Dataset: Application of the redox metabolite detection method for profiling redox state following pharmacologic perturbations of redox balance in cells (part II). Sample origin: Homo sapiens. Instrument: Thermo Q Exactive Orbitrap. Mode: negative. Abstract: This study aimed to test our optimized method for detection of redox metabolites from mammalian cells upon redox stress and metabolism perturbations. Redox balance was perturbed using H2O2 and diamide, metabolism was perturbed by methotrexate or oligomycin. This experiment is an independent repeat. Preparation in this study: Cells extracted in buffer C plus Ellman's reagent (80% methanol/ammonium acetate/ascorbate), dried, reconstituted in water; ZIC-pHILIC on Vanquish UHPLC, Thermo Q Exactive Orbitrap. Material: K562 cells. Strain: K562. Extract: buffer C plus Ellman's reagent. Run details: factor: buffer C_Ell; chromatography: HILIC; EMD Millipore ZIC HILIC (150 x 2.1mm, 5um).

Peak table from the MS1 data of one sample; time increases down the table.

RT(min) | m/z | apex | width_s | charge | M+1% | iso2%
7.85 | 259.046 | 6.5e4 | 19 | - | - | -
7.85 | 308.099 | 6.3e4 | 15 | - | - | -
7.85 | 365.121 | 5.8e4 | 10 | - | - | -
7.88 | 173.093 | 8.6e5 | 15 | 1 | 9 | -
7.88 | 366.110 | 7.1e5 | 13 | - | - | -
7.88 | 215.033 | 4.8e5 | 13 | - | - | -
7.88 | 379.070 | 4.8e5 | 17 | 1 | 13 | 5
7.88 | 382.064 | 3.7e5 | 15 | 1 | 13 | 2
7.88 | 353.073 | 3.2e5 | 16 | 1 | 11 | -
7.88 | 364.053 | 2.1e5 | 28 | - | - | -
7.88 | 162.041 | 2.0e5 | 54 | - | - | -
7.88 | 217.030 | 1.5e5 | 15 | - | - | -
7.88 | 115.040 | 1.2e5 | 121 | - | - | -
7.88 | 284.039 | 1.1e5 | 15 | - | - | -
7.88 | 84.009 | 1.0e5 | 69 | - | - | -
7.88 | 277.033 | 1.0e5 | 12 | - | - | -
7.88 | 283.030 | 1.0e5 | 19 | - | - | -
7.88 | 397.080 | 1.0e5 | 13 | - | - | -
7.88 | 125.025 | 8.3e4 | 22 | - | - | -
7.88 | 347.110 | 7.4e4 | 10 | - | - | -
7.88 | 247.094 | 7.1e4 | 10 | - | - | -
7.88 | 359.120 | 6.8e4 | 7 | - | - | -
7.88 | 401.124 | 6.8e4 | 17 | - | - | -
7.88 | 207.034 | 6.6e4 | 37 | - | - | -
7.88 | 303.036 | 6.4e4 | 27 | - | - | -
7.88 | 414.548 | 6.2e4 | 8 | 2 | 58 | -
7.90 | 370.100 | 3.2e5 | 13 | 1 | 14 | -
7.92 | 99.009 | 8.2e5 | 9 | 1 | 8 | -
7.92 | 161.046 | 4.2e5 | 20 | - | - | -
7.92 | 143.035 | 4.1e5 | 17 | - | - | -
7.92 | 88.004 | 3.5e5 | 28 | - | - | -
7.92 | 153.017 | 3.3e5 | 20 | - | - | -
7.92 | 374.013 | 3.0e5 | 38 | - | - | -
7.92 | 401.058 | 2.6e5 | 66 | 1 | 14 | 73
7.92 | 309.047 | 2.6e5 | 11 | - | - | -
7.92 | 458.903 | 2.1e5 | 29 | 1 | 21 | 61
7.92 | 131.035 | 2.0e5 | 20 | - | - | -
7.92 | 371.084 | 1.5e5 | 14 | - | - | -
7.92 | 394.081 | 1.4e5 | 15 | 1 | 15 | 22
7.92 | 135.024 | 1.3e5 | 11 | - | - | -
7.92 | 295.886 | 1.2e5 | 30 | - | - | -
7.92 | 242.052 | 1.1e5 | 14 | - | - | -
7.92 | 357.048 | 1.1e5 | 14 | 1 | 19 | -
7.92 | 200.068 | 1.0e5 | 15 | - | - | -
7.92 | 386.035 | 9.6e4 | 28 | - | - | -
7.92 | 196.075 | 8.9e4 | 11 | - | - | -
7.92 | 137.987 | 8.2e4 | 15 | - | - | -
7.92 | 246.000 | 7.4e4 | 15 | - | - | -
7.92 | 417.189 | 7.3e4 | 11 | - | - | -
7.92 | 176.028 | 7.1e4 | 63 | - | - | -
7.92 | 324.058 | 6.6e4 | 15 | - | - | -
7.92 | 265.148 | 6.5e4 | 16 | - | - | -
7.92 | 92.022 | 6.3e4 | 46 | - | - | -
7.92 | 200.057 | 6.3e4 | 13 | - | - | -
7.92 | 86.025 | 5.9e4 | 22 | - | - | -
7.92 | 154.062 | 5.8e4 | 50 | - | - | -
7.92 | 255.019 | 5.6e4 | 4 | - | - | -
7.92 | 395.995 | 5.5e4 | 18 | - | - | -
7.94 | 315.094 | 6.3e5 | 10 | 1 | 12 | -
7.96 | 365.993 | 8.0e5 | 26 | - | - | -
7.96 | 290.089 | 4.8e5 | 14 | - | - | -
7.96 | 102.056 | 4.4e5 | 17 | - | - | -
7.96 | 322.083 | 3.6e5 | 12 | - | - | -
7.96 | 344.103 | 1.2e5 | 9 | - | - | -
7.96 | 235.171 | 9.9e4 | 110 | - | - | -
7.96 | 356.066 | 6.1e4 | 9 | - | - | -
7.99 | 164.039 | 5.7e5 | 11 | - | - | -
7.99 | 111.020 | 4.0e5 | 15 | - | - | -
7.99 | 345.068 | 2.2e5 | 13 | - | - | -
7.99 | 151.997 | 1.5e5 | 9 | - | - | -
7.99 | 297.883 | 1.0e5 | 22 | - | - | -
7.99 | 349.015 | 1.0e5 | 23 | 1 | 5 | -
7.99 | 146.082 | 7.0e4 | 15 | - | - | -
8.01 | 243.063 | 5.7e4 | 14 | - | - | -
8.03 | 166.054 | 8.3e5 | 37 | - | - | -
8.03 | 133.014 | 1.4e5 | 24 | - | - | -
8.03 | 95.980 | 1.0e5 | 117 | - | - | -
8.03 | 287.039 | 6.5e4 | 10 | - | - | -
8.03 | 291.092 | 5.5e4 | 14 | - | - | -
8.05 | 380.047 | 8.5e4 | 20 | - | - | -
8.06 | 245.114 | 2.8e5 | 12 | 1 | 10 | -
8.06 | 343.089 | 1.6e5 | 11 | - | - | -
8.06 | 173.082 | 1.5e5 | 15 | - | - | -
8.06 | 303.059 | 1.1e5 | 14 | - | - | -
8.06 | 341.038 | 6.2e4 | 10 | - | - | -
8.06 | 122.968 | 5.8e4 | 20 | - | - | -
8.08 | 319.030 | 5.6e4 | 11 | - | - | -
8.10 | 201.052 | 1.7e5 | 13 | - | - | -
8.10 | 366.998 | 1.5e5 | 23 | - | - | -
8.10 | 359.025 | 1.3e5 | 8 | 1 | 20 | -
8.10 | 455.081 | 7.5e4 | 9 | - | - | -
8.10 | 376.051 | 7.5e4 | 11 | - | - | -
8.10 | 374.059 | 7.4e4 | 10 | - | - | -
8.10 | 363.021 | 5.5e4 | 10 | - | - | -
8.12 | 335.051 | 9.1e5 | 8 | 1 | 10 | -
8.12 | 351.075 | 3.8e5 | 11 | 1 | 14 | -
8.12 | 377.035 | 1.1e5 | 12 | - | - | -
8.12 | 315.034 | 1.1e5 | 11 | - | - | -
8.12 | 350.078 | 1.0e5 | 10 | - | - | -
8.14 | 373.063 | 3.9e5 | 12 | - | - | -
8.14 | 349.040 | 3.8e5 | 10 | 1 | 10 | -
8.14 | 353.036 | 3.2e5 | 10 | 1 | 18 | -
8.14 | 357.033 | 1.8e5 | 11 | 1 | 18 | -
8.14 | 163.019 | 1.7e5 | 11 | - | - | -
8.14 | 257.042 | 1.2e5 | 11 | - | - | -
8.14 | 168.018 | 1.1e5 | 9 | - | - | -
8.14 | 195.051 | 9.0e4 | 15 | - | - | -
8.14 | 185.007 | 8.1e4 | 13 | - | - | -
8.14 | 374.114 | 5.9e4 | 10 | - | - | -
8.14 | 395.045 | 5.8e4 | 9 | - | - | -
8.16 | 377.060 | 2.7e5 | 11 | 1 | 13 | -
8.16 | 421.074 | 7.7e4 | 7 | - | - | -
8.16 | 375.017 | 5.9e4 | 16 | - | - | -
8.17 | 211.001 | 6.2e5 | 13 | - | - | -
8.17 | 130.087 | 5.5e5 | 32 | - | - | -
8.17 | 114.056 | 4.0e5 | 19 | - | - | -
8.17 | 363.038 | 2.1e5 | 13 | 1 | 16 | -
8.17 | 163.031 | 2.0e5 | 7 | - | - | -
8.17 | 339.057 | 8.5e4 | 13 | - | - | -
8.17 | 552.982 | 8.1e4 | 7 | - | - | -
8.17 | 357.068 | 7.4e4 | 12 | - | - | -
8.17 | 341.833 | 6.1e4 | 6 | - | - | -
8.17 | 283.022 | 5.9e4 | 23 | - | - | -
8.19 | 335.043 | 8.3e5 | 12 | 1 | 16 | 28
8.19 | 337.059 | 1.8e5 | 8 | - | - | -
8.19 | 362.042 | 5.6e4 | 8 | - | - | -
8.21 | 485.020 | 8.5e5 | 7 | 1 | 25 | 14
8.21 | 503.006 | 3.7e5 | 10 | 1 | 25 | -
8.21 | 334.047 | 2.9e5 | 9 | - | - | -
8.21 | 352.094 | 2.9e5 | 15 | - | - | -
8.21 | 369.014 | 2.6e5 | 14 | 1 | 7 | -
8.21 | 321.045 | 2.2e5 | 10 | 1 | 10 | -
8.21 | 524.987 | 1.5e5 | 10 | 1 | 34 | -
8.21 | 90.971 | 1.5e5 | 111 | - | - | -
8.21 | 157.012 | 1.2e5 | 9 | - | - | -
8.21 | 446.991 | 9.3e4 | 12 | - | - | -
8.21 | 492.012 | 7.6e4 | 4 | - | - | -
8.21 | 496.993 | 7.0e4 | 9 | - | - | -
8.21 | 359.066 | 6.4e4 | 9 | - | - | -
8.21 | 308.068 | 6.3e4 | 11 | - | - | -
8.21 | 330.062 | 5.7e4 | 5 | - | - | -
8.23 | 306.052 | 5.3e5 | 10 | - | - | -
8.23 | 529.000 | 2.1e5 | 9 | - | - | -
8.23 | 405.008 | 1.5e5 | 11 | - | - | -
8.23 | 475.011 | 1.3e5 | 11 | - | - | -
8.23 | 418.996 | 1.1e5 | 10 | - | - | -
8.23 | 293.050 | 8.8e4 | 9 | - | - | -
8.24 | 309.064 | 3.2e5 | 9 | - | - | -
8.24 | 563.043 | 2.9e5 | 9 | 1 | 25 | -
8.24 | 481.023 | 2.9e5 | 10 | 1 | 16 | -
8.24 | 203.054 | 2.9e5 | 13 | - | - | -
8.24 | 168.082 | 1.7e5 | 115 | - | - | -
8.24 | 355.106 | 1.3e5 | 12 | - | - | -
8.24 | 151.040 | 1.2e5 | 17 | - | - | -
8.24 | 996.957 | 1.1e5 | 11 | - | - | -
8.24 | 694.926 | 1.1e5 | 19 | - | - | -
8.24 | 345.105 | 8.7e4 | 10 | - | - | -
8.24 | 380.986 | 7.3e4 | 26 | - | - | -
8.24 | 369.050 | 6.7e4 | 6 | - | - | -
8.24 | 291.072 | 5.8e4 | 6 | - | - | -
8.24 | 376.009 | 5.7e4 | 6 | - | - | -
8.24 | 381.049 | 5.7e4 | 10 | - | - | -
8.24 | 585.026 | 5.6e4 | 12 | - | - | -
8.24 | 368.056 | 5.5e4 | 10 | - | - | -
8.26 | 341.019 | 4.7e5 | 11 | 1 | 12 | -
8.26 | 463.013 | 1.9e5 | 12 | 1 | 26 | -
8.26 | 341.055 | 1.2e5 | 10 | - | - | -
8.28 | 75.009 | 5.2e5 | 15 | - | - | -
8.28 | 324.099 | 4.7e5 | 12 | - | - | -
8.28 | 313.024 | 4.5e5 | 9 | 1 | 10 | -
8.28 | 317.007 | 4.5e5 | 14 | - | - | -
8.28 | 197.976 | 3.7e5 | 11 | - | - | -
8.28 | 135.025 | 3.3e5 | 13 | - | - | -
8.28 | 135.035 | 2.4e5 | 13 | - | - | -
8.28 | 317.016 | 1.8e5 | 14 | - | - | -
8.28 | 680.955 | 1.7e5 | 16 | - | - | -
8.28 | 659.972 | 1.5e5 | 12 | - | - | -
8.28 | 391.001 | 1.4e5 | 7 | - | - | -
8.28 | 528.079 | 1.4e5 | 18 | - | - | -
8.28 | 295.013 | 1.1e5 | 6 | - | - | -
8.28 | 399.096 | 1.0e5 | 13 | - | - | -
8.28 | 380.089 | 9.5e4 | 19 | - | - | -
8.28 | 158.127 | 8.5e4 | 11 | - | - | -
8.28 | 371.067 | 7.3e4 | 24 | - | - | -
8.28 | 244.999 | 6.8e4 | 9 | - | - | -
8.28 | 350.054 | 6.8e4 | 11 | - | - | -
8.28 | 664.121 | 6.6e4 | 11 | - | - | -
8.28 | 351.004 | 6.4e4 | 13 | - | - | -
8.28 | 316.842 | 6.3e4 | 9 | - | - | -
8.32 | 123.999 | 6.5e5 | 15 | - | - | -
8.32 | 138.968 | 5.8e5 | 13 | - | - | -
8.32 | 74.007 | 5.5e5 | 13 | - | - | -
8.32 | 154.963 | 5.2e5 | 13 | - | - | -
8.32 | 198.986 | 3.3e5 | 17 | - | - | -
8.32 | 126.968 | 2.1e5 | 13 | - | - | -
8.32 | 226.001 | 2.1e5 | 13 | - | - | -
8.32 | 672.942 | 1.5e5 | 15 | 1 | 33 | -
8.32 | 140.984 | 1.4e5 | 13 | - | - | -
8.32 | 70.556 | 1.4e5 | 13 | - | - | -
8.32 | 186.957 | 1.4e5 | 11 | - | - | -
